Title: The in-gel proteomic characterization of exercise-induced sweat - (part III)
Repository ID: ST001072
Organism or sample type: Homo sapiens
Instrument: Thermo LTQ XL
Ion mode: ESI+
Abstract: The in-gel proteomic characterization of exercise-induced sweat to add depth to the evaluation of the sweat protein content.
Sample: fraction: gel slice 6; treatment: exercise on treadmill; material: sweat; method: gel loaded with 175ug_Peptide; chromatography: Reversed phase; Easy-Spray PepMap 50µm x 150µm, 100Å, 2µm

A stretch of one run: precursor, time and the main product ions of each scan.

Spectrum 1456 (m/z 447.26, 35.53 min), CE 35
175.17|164,
234.09|60,
258.33|32,
276.15|158,
325.12|114,
332.95|44,
334.08|62,
343.11|42,
352.94|78,
353.97|33,
356.34|36,
367.18|32,
368.29|64,
373.14|38,
377.20|33,
385.36|92,
386.34|32,
388.89|33,
390.36|33,
394.33|93,
395.28|132,
400.54|31,
401.25|55,
402.18|71,
403.08|189,
403.95|96,
404.85|35,
411.03|137,
412.15|384,
419.12|105,
427.23|58,
428.37|166,
429.14|1000,
430.17|423,
438.24|47,
446.90|69

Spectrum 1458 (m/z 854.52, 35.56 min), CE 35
452.42|33,
453.33|30,
471.40|31,
497.29|32,
514.05|42,
531.29|77,
548.32|56,
566.45|33,
584.43|31,
644.40|45,
663.49|36,
680.46|112,
681.47|82,
697.44|50,
698.42|70,
707.50|43,
717.91|39,
724.51|45,
739.97|45,
741.60|40,
759.69|58,
760.95|46,
776.49|44,
777.55|83,
793.91|29,
794.58|221,
803.44|29,
809.64|29,
810.68|31,
817.85|50,
818.68|35,
819.54|131,
820.60|166,
835.73|176,
836.56|767,
837.50|1000

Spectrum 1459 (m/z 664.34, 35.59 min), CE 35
252.09|42,
257.03|79,
333.09|102,
347.36|58,
365.19|63,
375.22|112,
386.21|54,
387.06|49,
401.31|42,
403.32|158,
404.21|144,
446.21|129,
447.34|44,
472.24|124,
478.25|59,
489.15|44,
500.14|74,
517.29|188,
527.27|51,
533.36|43,
534.30|46,
535.30|49,
549.64|45,
551.17|312,
569.95|61,
579.26|59,
618.16|65,
619.32|172,
620.28|51,
628.25|143,
629.38|180,
636.41|424,
645.40|168,
646.33|855,
647.32|1000,
654.43|43

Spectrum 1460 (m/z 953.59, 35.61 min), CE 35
339.33|48,
435.41|45,
471.39|69,
514.42|70,
531.37|69,
550.32|66,
567.40|62,
584.44|40,
585.34|63,
647.59|42,
663.77|51,
664.53|83,
681.38|222,
690.30|41,
706.82|123,
707.61|116,
724.44|395,
741.48|201,
816.98|69,
830.67|45,
838.81|54,
876.35|45,
891.35|43,
893.53|82,
907.93|42,
909.00|72,
917.11|57,
918.47|91,
919.77|126,
921.43|40,
922.37|45,
932.26|58,
934.22|59,
934.98|136,
935.73|448,
936.64|1000

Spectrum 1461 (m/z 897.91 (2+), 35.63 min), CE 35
447.42|202,
633.52|150,
690.39|424,
760.94|73,
774.37|143,
775.39|81,
777.44|1000,
782.94|100,
784.09|119,
792.70|61,
798.41|90,
850.89|70,
852.84|59,
856.65|191,
859.62|60,
867.15|61,
869.42|130,
871.30|81,
872.33|65,
873.53|67,
874.82|56,
875.84|79,
878.06|103,
879.17|247,
880.07|580,
887.37|65,
982.40|69,
1000.38|445,
1001.42|71,
1003.71|146,
1018.36|125,
1087.46|88,
1105.37|86,
1144.49|60,
1330.56|172,
1348.49|83

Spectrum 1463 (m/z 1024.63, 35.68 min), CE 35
567.26|57,
585.33|42,
664.53|45,
681.34|146,
690.39|48,
707.65|92,
724.35|223,
741.50|127,
837.46|50,
850.55|70,
854.73|52,
901.76|42,
903.23|65,
933.34|35,
935.29|38,
946.17|41,
947.96|39,
964.61|99,
969.80|50,
976.07|37,
979.91|62,
985.69|56,
988.17|65,
989.79|47,
990.71|142,
991.95|41,
993.35|114,
994.18|43,
994.85|45,
996.94|40,
997.72|36,
1002.21|51,
1004.73|44,
1005.65|113,
1006.51|912,
1007.68|1000

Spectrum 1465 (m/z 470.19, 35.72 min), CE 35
186.89|47,
211.00|26,
212.20|32,
213.08|143,
240.05|32,
257.54|28,
258.21|86,
284.07|62,
309.06|217,
324.39|26,
328.05|1000,
337.12|128,
353.23|77,
354.35|41,
355.10|123,
357.25|139,
373.07|46,
375.87|32,
381.06|189,
398.14|31,
399.30|75,
405.03|31,
406.24|43,
410.70|36,
424.15|151,
425.11|27,
426.12|59,
426.92|81,
434.16|100,
435.15|39,
442.22|263,
449.93|49,
451.54|271,
452.21|871,
453.19|165,
469.94|61

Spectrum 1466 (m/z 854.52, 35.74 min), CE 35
454.43|46,
471.44|40,
497.24|40,
514.04|38,
531.38|71,
548.38|39,
566.40|38,
567.33|41,
644.59|65,
664.26|41,
680.37|143,
681.41|78,
697.48|60,
698.54|46,
707.48|51,
717.84|49,
732.00|45,
739.75|54,
740.90|53,
741.70|49,
759.84|53,
776.94|85,
777.66|40,
793.96|60,
794.71|149,
809.77|56,
817.98|101,
818.84|54,
819.65|129,
820.55|179,
832.32|40,
833.78|47,
835.09|40,
835.91|190,
836.70|1000,
837.58|767

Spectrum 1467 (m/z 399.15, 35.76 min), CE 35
141.11|37,
169.02|38,
185.08|53,
213.09|453,
266.09|84,
283.08|26,
284.10|182,
285.09|37,
300.80|28,
302.03|112,
305.05|26,
309.09|24,
310.20|55,
312.22|89,
317.08|26,
328.04|1000,
335.16|68,
337.06|36,
341.12|31,
353.12|222,
354.26|61,
355.06|150,
356.01|68,
357.81|57,
363.09|48,
370.25|77,
371.15|966,
372.13|26,
378.98|39,
380.42|325,
381.10|984,
382.12|112,
383.07|84,
384.00|36,
390.01|24,
398.78|74

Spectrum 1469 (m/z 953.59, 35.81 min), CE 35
339.33|39,
369.19|37,
497.32|37,
514.27|39,
531.49|54,
567.29|98,
664.45|82,
681.62|177,
690.62|55,
706.52|39,
707.57|108,
724.46|357,
741.52|185,
779.50|66,
816.80|46,
830.91|44,
838.75|119,
854.29|36,
859.46|57,
874.81|39,
893.11|40,
893.80|66,
907.59|56,
909.03|54,
917.05|54,
917.68|40,
918.66|51,
919.70|113,
920.78|38,
922.04|59,
932.83|47,
934.06|67,
934.70|51,
935.32|451,
936.59|1000,
938.01|37

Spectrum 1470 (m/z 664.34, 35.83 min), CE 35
252.09|65,
257.10|87,
289.22|61,
333.10|81,
347.21|48,
353.19|50,
365.27|49,
375.25|94,
376.28|68,
386.25|75,
401.32|50,
403.25|143,
404.13|200,
437.24|50,
446.16|123,
471.61|54,
472.28|97,
489.43|48,
500.29|95,
516.30|69,
517.31|170,
518.37|65,
533.37|58,
535.26|62,
543.10|45,
550.10|88,
551.31|261,
569.80|74,
618.31|70,
619.38|218,
620.41|56,
628.10|125,
629.30|197,
636.40|514,
646.18|1000,
647.34|991

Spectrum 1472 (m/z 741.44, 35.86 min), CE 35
339.35|32,
369.11|33,
386.39|47,
403.19|27,
435.15|43,
436.31|31,
453.40|72,
454.32|29,
463.13|27,
471.31|56,
480.35|30,
497.26|49,
514.50|48,
531.33|68,
550.38|48,
567.41|78,
568.31|28,
584.37|59,
585.38|58,
644.37|26,
646.62|36,
647.64|38,
654.47|28,
663.62|41,
664.48|92,
679.36|34,
681.35|169,
689.46|23,
690.38|35,
696.60|22,
705.77|24,
706.57|99,
707.53|194,
722.48|35,
723.46|376,
724.49|1000

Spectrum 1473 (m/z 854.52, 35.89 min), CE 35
339.37|33,
452.35|69,
497.35|34,
514.43|41,
531.45|95,
548.58|71,
566.53|37,
627.61|33,
644.35|79,
663.73|33,
680.48|95,
681.44|75,
697.48|38,
698.51|58,
717.93|40,
724.64|56,
740.15|66,
741.24|66,
759.79|70,
760.75|57,
776.46|72,
777.48|48,
782.14|34,
793.79|47,
794.54|171,
802.50|37,
808.12|51,
809.97|39,
817.89|38,
818.71|83,
819.58|90,
820.53|161,
835.07|54,
835.88|240,
836.61|813,
837.55|1000

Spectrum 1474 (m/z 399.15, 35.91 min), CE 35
169.09|25,
185.02|24,
212.10|27,
213.11|330,
231.04|26,
266.01|42,
270.11|25,
284.08|109,
301.32|29,
302.18|72,
305.02|32,
310.00|32,
312.16|46,
327.17|119,
328.15|776,
335.19|38,
341.15|23,
343.06|30,
353.14|173,
354.37|47,
355.05|123,
356.07|79,
357.93|40,
362.93|39,
363.98|32,
370.32|110,
371.17|714,
372.10|24,
379.06|62,
380.20|222,
381.08|1000,
382.09|110,
383.01|77,
383.87|32,
390.72|28,
398.94|53

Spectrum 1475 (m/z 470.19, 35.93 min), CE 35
186.94|47,
212.17|29,
213.11|138,
241.13|31,
258.06|115,
284.18|94,
308.97|139,
328.17|804,
336.94|127,
353.04|85,
355.12|107,
356.02|28,
357.23|69,
373.19|28,
375.97|31,
380.56|29,
381.19|147,
398.09|29,
399.18|82,
405.30|74,
406.14|38,
424.19|159,
425.25|38,
425.99|62,
426.90|58,
428.92|27,
433.92|148,
435.01|41,
441.56|37,
442.22|190,
442.97|27,
450.12|36,
451.23|101,
452.17|1000,
453.33|127,
460.65|42

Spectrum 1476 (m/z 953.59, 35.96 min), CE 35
386.27|44,
453.04|45,
471.52|42,
567.30|56,
584.23|53,
585.42|75,
664.47|92,
669.39|70,
681.47|192,
707.34|164,
708.43|48,
724.65|266,
741.45|222,
747.14|57,
779.39|63,
780.73|57,
824.36|110,
838.62|93,
897.40|46,
901.24|43,
907.67|55,
909.61|54,
914.71|54,
916.82|80,
918.67|43,
919.69|134,
922.73|84,
923.57|62,
929.11|92,
931.96|46,
932.86|64,
934.08|132,
935.34|496,
936.58|1000,
938.16|225,
939.03|92

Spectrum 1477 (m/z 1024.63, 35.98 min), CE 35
567.45|93,
664.55|71,
669.39|213,
670.47|76,
681.59|122,
695.44|223,
696.48|72,
707.39|197,
724.51|240,
736.41|72,
741.47|258,
837.49|59,
850.41|77,
854.60|69,
895.55|201,
909.74|140,
959.57|59,
962.44|65,
964.26|97,
970.10|81,
977.72|82,
979.81|102,
980.64|306,
981.63|106,
984.75|59,
988.47|94,
990.57|138,
992.14|64,
993.46|328,
994.37|293,
997.68|82,
1002.29|182,
1005.05|98,
1005.86|410,
1006.62|917,
1007.75|1000

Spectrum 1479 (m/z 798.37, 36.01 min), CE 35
327.28|15,
343.21|35,
456.29|20,
466.24|13,
472.30|15,
554.41|16,
571.44|26,
597.41|27,
651.38|29,
652.35|15,
659.36|11,
669.47|1000,
726.43|27,
752.80|11,
753.45|30,
754.47|10,
763.49|18,
764.53|11,
768.50|10,
770.41|264,
779.68|13,
780.46|92,
781.38|105

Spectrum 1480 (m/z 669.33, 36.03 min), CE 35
310.12|21,
315.29|33,
326.31|65,
327.18|135,
343.20|310,
394.23|40,
441.37|26,
457.32|34,
458.33|52,
465.62|29,
466.29|172,
478.34|33,
483.22|33,
495.13|28,
530.23|34,
537.31|21,
538.40|23,
553.53|65,
554.38|127,
567.46|28,
571.38|184,
581.35|27,
582.34|20,
597.38|1000,
607.46|39,
609.41|31,
610.34|39,
624.37|86,
625.37|33,
627.53|43,
634.35|68,
635.37|68,
639.42|80,
641.35|139,
651.29|163,
652.40|370

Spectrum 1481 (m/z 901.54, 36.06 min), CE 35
371.24|116,
397.21|250,
455.21|140,
472.42|120,
490.32|462,
496.18|240,
508.28|111,
510.31|173,
511.26|117,
514.35|129,
525.32|113,
526.25|211,
597.33|108,
600.42|208,
601.40|230,
606.35|155,
607.33|126,
609.54|141,
618.40|269,
624.30|760,
627.21|166,
638.41|158,
639.38|189,
642.50|391,
656.33|106,
710.43|114,
717.39|575,
719.51|119,
720.40|172,
737.47|565,
738.52|114,
755.35|277,
801.46|169,
882.73|171,
883.55|1000,
884.56|136

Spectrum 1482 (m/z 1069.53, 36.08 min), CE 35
343.12|14,
554.42|15,
571.59|15,
597.49|13,
651.37|15,
669.43|322,
780.35|29,
798.43|63,
897.53|21,
936.57|16,
940.52|37,
953.75|18,
954.55|51,
964.66|19,
970.55|15,
980.49|75,
981.67|16,
997.59|161,
998.55|137,
1006.57|13,
1007.59|30,
1008.55|16,
1011.68|23,
1023.59|54,
1024.99|139,
1025.60|546,
1033.53|13,
1034.54|31,
1037.94|51,
1038.91|14,
1039.65|18,
1041.60|1000,
1046.53|22,
1047.36|47,
1051.48|583,
1052.57|130

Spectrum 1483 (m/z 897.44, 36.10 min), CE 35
343.23|15,
571.29|10,
669.39|327,
768.49|11,
770.48|24,
780.42|15,
798.40|1000,
869.52|339,
878.46|15,
879.43|38,
880.44|35

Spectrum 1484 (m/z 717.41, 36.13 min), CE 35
228.06|198,
231.10|143,
260.22|304,
311.10|135,
326.25|88,
329.20|99,
341.16|117,
342.03|95,
344.25|248,
371.30|248,
389.26|111,
422.16|152,
423.23|107,
425.21|120,
440.12|466,
443.24|175,
454.37|185,
455.27|125,
458.29|283,
472.28|280,
490.31|975,
525.43|133,
526.34|99,
535.30|142,
536.29|128,
543.25|221,
553.27|594,
571.41|249,
623.06|90,
673.34|113,
681.39|159,
682.49|369,
698.87|191,
699.49|1000,
700.33|111,
701.95|184

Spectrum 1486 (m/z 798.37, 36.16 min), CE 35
327.16|15,
343.14|39,
456.29|21,
466.27|13,
472.24|15,
554.48|11,
571.39|21,
597.41|26,
651.39|25,
652.40|13,
659.39|13,
669.35|1000,
710.50|10,
726.36|28,
753.31|45,
754.38|13,
763.39|22,
764.39|10,
768.58|10,
770.44|271,
779.74|16,
780.49|84,
781.40|113

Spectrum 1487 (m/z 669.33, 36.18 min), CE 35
315.34|35,
326.22|63,
327.13|139,
343.21|307,
394.30|33,
441.34|26,
457.28|51,
458.32|49,
466.22|214,
483.35|27,
496.22|20,
530.48|29,
538.21|22,
553.30|56,
554.40|157,
567.30|39,
571.33|189,
581.42|25,
582.40|22,
597.42|1000,
606.51|22,
607.35|33,
609.45|34,
610.39|39,
623.56|20,
624.40|87,
625.48|46,
627.32|68,
633.51|24,
634.45|75,
635.36|51,
639.30|97,
641.40|145,
650.36|32,
651.36|172,
652.37|330

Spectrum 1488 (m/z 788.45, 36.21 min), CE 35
284.06|109,
341.09|119,
371.26|170,
382.18|174,
383.08|210,
397.29|112,
454.30|138,
455.16|117,
490.27|357,
493.30|138,
496.42|142,
511.26|806,
526.36|195,
529.25|331,
597.34|115,
600.42|216,
601.42|208,
606.18|429,
607.22|169,
618.35|234,
621.17|146,
624.36|753,
625.37|124,
642.23|216,
663.68|214,
711.98|183,
712.62|272,
720.21|187,
741.48|654,
742.54|276,
752.46|109,
753.44|161,
769.29|116,
770.37|1000,
771.41|176,
778.71|175

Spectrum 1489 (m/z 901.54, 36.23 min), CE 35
371.21|99,
397.21|149,
409.02|81,
454.23|118,
455.26|118,
472.21|108,
490.46|306,
496.38|175,
508.29|98,
510.30|125,
514.39|84,
525.52|121,
526.32|124,
600.40|186,
601.34|147,
606.35|105,
609.37|121,
618.43|147,
624.30|582,
625.28|89,
627.41|82,
638.41|125,
639.46|96,
642.33|357,
717.37|429,
720.41|124,
737.49|357,
738.48|85,
755.32|231,
773.52|258,
801.50|106,
857.56|101,
865.67|84,
882.53|135,
883.48|1000,
884.59|98

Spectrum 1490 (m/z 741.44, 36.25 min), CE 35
289.25|19,
339.26|32,
369.23|26,
386.17|56,
403.23|24,
435.20|42,
436.31|25,
453.36|64,
454.36|29,
463.20|31,
471.35|43,
480.32|26,
497.30|43,
514.29|57,
531.32|53,
533.36|18,
550.37|35,
567.34|93,
568.46|25,
584.27|54,
585.35|51,
638.38|20,
644.53|23,
647.46|26,
654.45|21,
663.65|38,
664.47|90,
679.49|21,
681.42|166,
689.68|26,
690.49|32,
705.60|21,
706.50|89,
707.42|189,
723.41|303,
724.45|1000

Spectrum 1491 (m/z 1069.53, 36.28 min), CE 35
343.35|23,
571.38|32,
597.48|32,
669.35|376,
780.36|39,
798.56|83,
866.52|21,
879.34|20,
897.48|39,
940.59|51,
953.72|33,
954.56|55,
962.47|21,
980.66|98,
981.86|28,
997.55|165,
998.52|182,
1006.69|47,
1008.63|35,
1011.74|21,
1016.34|20,
1023.79|96,
1024.84|253,
1025.60|558,
1028.64|22,
1033.37|25,
1034.53|57,
1037.30|21,
1037.98|50,
1039.49|27,
1041.58|1000,
1046.80|94,
1047.62|21,
1050.53|145,
1051.54|572,
1052.59|132

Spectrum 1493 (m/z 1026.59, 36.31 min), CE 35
373.34|88,
394.11|155,
412.18|70,
439.09|156,
457.15|71,
462.15|101,
502.39|128,
505.23|84,
507.21|174,
523.19|83,
552.20|148,
557.16|78,
575.31|123,
586.26|292,
591.25|70,
602.24|77,
609.36|103,
618.22|170,
620.31|115,
636.41|437,
654.17|229,
699.51|172,
704.38|116,
715.30|83,
716.45|140,
721.38|112,
722.39|254,
731.30|169,
739.39|98,
749.29|1000,
767.33|353,
835.49|70,
862.51|358,
880.53|93,
1007.76|83,
1008.63|320

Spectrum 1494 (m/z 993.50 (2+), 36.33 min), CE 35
531.43|36,
712.13|328,
720.20|36,
724.53|30,
741.49|1000,
742.54|152,
776.18|20,
778.75|58,
787.63|442,
833.35|53,
843.91|27,
854.53|415,
855.57|95,
872.84|137,
891.31|26,
944.28|81,
953.68|63,
962.37|29,
975.42|70,
976.26|107,
1015.25|124,
1024.70|59,
1033.30|60,
1095.71|57,
1096.72|26,
1113.66|23,
1114.35|211,
1115.37|43,
1132.35|117,
1133.47|26,
1210.81|48,
1227.39|127,
1228.34|47,
1245.54|94,
1246.58|26,
1573.69|52

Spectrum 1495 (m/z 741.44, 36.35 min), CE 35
272.15|20,
339.21|37,
369.29|34,
386.22|47,
403.13|33,
435.23|45,
436.35|27,
453.31|74,
454.26|30,
463.21|28,
471.46|52,
480.34|32,
497.36|51,
514.48|64,
531.34|58,
550.39|42,
567.34|103,
568.45|31,
584.39|58,
585.43|56,
644.47|27,
646.55|24,
647.56|28,
654.48|26,
663.62|48,
664.48|99,
679.47|25,
680.75|18,
681.44|145,
689.49|25,
690.54|44,
706.43|113,
707.41|191,
722.94|63,
723.72|379,
724.54|1000

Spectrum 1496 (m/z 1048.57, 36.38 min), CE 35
648.48|11,
676.32|64,
761.51|15,
789.55|16,
807.45|43,
874.59|24,
876.51|26,
902.41|44,
920.56|1000,
983.53|14,
1004.07|12,
1004.74|24,
1029.72|11,
1030.61|67

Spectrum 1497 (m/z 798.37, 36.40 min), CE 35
327.19|16,
343.23|34,
456.19|17,
466.19|12,
472.33|13,
554.33|14,
571.55|24,
597.39|26,
624.30|10,
651.29|29,
652.33|18,
659.35|11,
669.45|1000,
683.34|11,
726.54|24,
738.53|10,
753.44|39,
754.59|12,
763.40|21,
764.41|13,
768.49|12,
769.78|13,
770.45|246,
779.32|17,
780.30|119,
781.37|116

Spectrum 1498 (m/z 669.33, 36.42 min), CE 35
325.65|35,
326.38|54,
327.17|104,
343.16|304,
394.23|33,
441.17|32,
452.38|35,
457.35|35,
458.26|44,
466.23|197,
478.17|28,
483.28|29,
530.25|31,
553.62|76,
554.49|138,
567.39|34,
571.34|174,
581.40|32,
582.36|29,
590.40|60,
597.41|1000,
607.30|48,
609.29|31,
610.36|38,
617.36|24,
624.49|86,
625.48|37,
627.34|59,
633.31|48,
634.39|56,
635.29|58,
639.47|108,
641.35|131,
650.46|60,
651.33|215,
652.31|306

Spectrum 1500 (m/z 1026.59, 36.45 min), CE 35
373.29|103,
394.14|155,
439.01|158,
457.20|67,
462.18|98,
473.09|93,
502.40|130,
505.13|86,
507.13|177,
552.23|170,
575.33|112,
586.22|289,
591.29|75,
602.27|69,
615.47|75,
618.19|183,
620.38|120,
636.23|508,
654.31|255,
699.31|234,
704.41|114,
716.45|149,
721.34|88,
722.28|247,
731.23|167,
733.42|76,
739.34|98,
749.32|1000,
767.36|338,
835.42|82,
844.39|67,
862.51|375,
880.52|108,
997.62|74,
1007.39|104,
1008.41|627

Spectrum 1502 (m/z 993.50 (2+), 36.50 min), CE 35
531.54|29,
621.03|27,
712.01|286,
720.04|43,
724.45|38,
741.49|1000,
778.39|37,
787.54|396,
833.19|57,
844.05|42,
854.58|427,
861.54|25,
872.51|79,
873.23|33,
879.42|66,
890.50|23,
928.52|144,
929.61|58,
944.21|101,
953.64|72,
962.26|47,
964.56|42,
974.54|101,
975.63|276,
976.72|26,
1003.47|25,
1015.29|137,
1024.70|69,
1033.54|40,
1095.80|59,
1114.37|222,
1132.35|99,
1210.84|45,
1227.35|171,
1245.61|65,
1573.87|49

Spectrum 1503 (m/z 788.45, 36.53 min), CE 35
260.21|94,
371.24|151,
382.11|118,
383.05|175,
395.19|93,
397.33|103,
454.38|100,
490.37|302,
493.24|134,
494.17|86,
496.14|155,
508.28|90,
511.22|531,
514.27|106,
525.51|101,
526.26|176,
529.27|315,
557.38|95,
600.39|181,
601.44|200,
606.26|257,
607.28|150,
618.41|142,
624.32|556,
642.42|173,
711.98|129,
741.50|262,
742.45|122,
743.60|87,
744.71|109,
752.20|129,
753.58|139,
769.21|94,
770.31|1000,
771.48|144,
778.58|108

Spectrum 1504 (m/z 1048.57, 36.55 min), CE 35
648.44|15,
676.39|60,
761.33|18,
789.56|17,
807.56|42,
874.52|27,
876.45|29,
902.55|41,
920.53|1000,
983.70|39,
1004.11|22,
1004.79|39,
1009.24|13,
1016.81|28,
1017.81|12,
1025.89|41,
1029.96|57,
1030.81|72

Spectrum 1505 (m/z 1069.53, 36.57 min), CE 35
571.41|20,
597.32|21,
669.37|324,
780.54|26,
798.35|52,
866.58|16,
897.64|19,
936.56|23,
940.54|42,
954.54|69,
964.58|22,
970.63|19,
979.91|18,
980.63|82,
981.78|16,
997.56|202,
998.61|119,
1006.75|33,
1007.68|29,
1011.76|24,
1020.07|18,
1023.62|77,
1024.93|156,
1025.62|552,
1029.52|24,
1032.82|18,
1034.52|25,
1037.79|64,
1038.81|24,
1039.54|41,
1041.55|1000,
1046.46|17,
1047.22|45,
1050.61|116,
1051.53|627,
1052.53|134
